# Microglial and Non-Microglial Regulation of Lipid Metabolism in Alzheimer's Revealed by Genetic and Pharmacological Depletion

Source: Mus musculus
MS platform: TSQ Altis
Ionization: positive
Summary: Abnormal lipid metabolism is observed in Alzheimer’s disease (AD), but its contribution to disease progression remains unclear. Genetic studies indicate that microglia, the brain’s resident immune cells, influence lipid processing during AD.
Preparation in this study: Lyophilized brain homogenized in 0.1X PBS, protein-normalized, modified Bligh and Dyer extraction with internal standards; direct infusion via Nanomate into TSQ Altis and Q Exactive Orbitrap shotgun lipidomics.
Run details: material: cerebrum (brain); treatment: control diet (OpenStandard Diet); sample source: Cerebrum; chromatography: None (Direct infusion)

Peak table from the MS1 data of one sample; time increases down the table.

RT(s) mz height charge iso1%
322 934.8 2.3e5 - -
322 654.1 2.1e5 - -
322 662.4 2.0e5 - -
323 659.0 2.4e5 - -
323 893.9 2.3e5 - -
323 616.6 2.2e5 - -
323 608.1 1.9e5 - -
323 663.5 1.9e5 - -
325 972.5 2.5e5 - -
325 655.4 2.2e5 - -
325 641.8 1.9e5 - -
325 940.3 2.2e5 - -
325 931.2 2.0e5 - -
326 987.3 2.3e5 - -
327 958.0 2.5e5 - -
327 953.1 2.4e5 - -
327 972.0 2.4e5 - -
327 706.7 1.6e5 - -
329 643.1 2.5e5 - -
329 643.8 2.4e5 - -
329 979.6 2.4e5 - -
329 618.0 2.4e5 - -
330 627.2 2.5e5 - -
330 649.5 2.4e5 - -
330 986.3 2.2e5 - -
330 620.0 2.1e5 - -
330 640.3 2.1e5 - -
330 666.6 1.7e5 - -
331 706.3 2.5e5 - -
331 968.8 2.5e5 - -
331 641.3 2.5e5 - -
331 656.0 2.3e5 - -
331 605.8 1.5e5 - -
332 702.9 2.4e5 - -
332 612.0 1.7e5 - -
333 982.9 2.5e5 - -
333 946.4 2.5e5 - -
333 996.8 2.3e5 - -
333 617.6 2.1e5 - -
333 665.7 1.4e5 - -
333 690.5 2.4e5 - -
334 810.1 2.5e5 - -
334 668.1 2.5e5 - -
334 925.2 2.5e5 - -
334 661.9 2.5e5 - -
334 657.2 2.3e5 - -
335 936.5 2.5e5 - -
335 982.1 2.4e5 - -
336 665.1 2.1e5 - -
336 636.4 1.9e5 - -
337 639.5 2.3e5 - -
337 676.6 2.4e5 - -
337 659.6 2.4e5 - -
337 662.6 2.2e5 - -
338 644.7 2.2e5 - -
338 711.9 2.2e5 - -
338 896.9 2.1e5 - -
339 975.4 2.5e5 - -
339 607.0 2.2e5 - -
339 616.7 2.1e5 - -
339 601.9 1.6e5 - -
340 630.0 2.5e5 - -
340 847.0 2.4e5 - -
340 980.6 2.4e5 - -
340 666.0 2.3e5 - -
340 624.9 2.2e5 - -
340 619.8 2.0e5 - -
340 666.7 1.9e5 - -
341 661.6 2.5e5 - -
341 970.4 2.5e5 - -
341 986.4 2.4e5 - -
341 604.1 2.1e5 - -
341 672.7 2.2e5 - -
341 655.7 2.2e5 - -
341 713.2 1.7e5 - -
342 620.2 2.5e5 - -
342 893.2 2.4e5 - -
342 658.8 2.2e5 - -
342 956.9 1.9e5 - -
343 613.0 2.4e5 - -
343 939.9 2.3e5 - -
343 618.1 2.2e5 - -
343 600.8 1.8e5 - -
344 622.8 2.4e5 - -
344 922.7 2.4e5 - -
344 614.7 2.4e5 - -
344 728.5 2.2e5 - -
345 644.2 2.4e5 - -
345 689.9 2.2e5 - -
345 609.1 1.9e5 - -
345 901.3 2.5e5 - -
346 689.2 2.5e5 - -
346 685.1 2.2e5 - -
347 897.1 2.5e5 - -
347 613.8 2.3e5 - -
347 610.8 2.2e5 - -
347 666.4 1.9e5 - -
348 917.3 2.5e5 - -
348 619.1 2.5e5 - -
348 956.7 2.4e5 - -
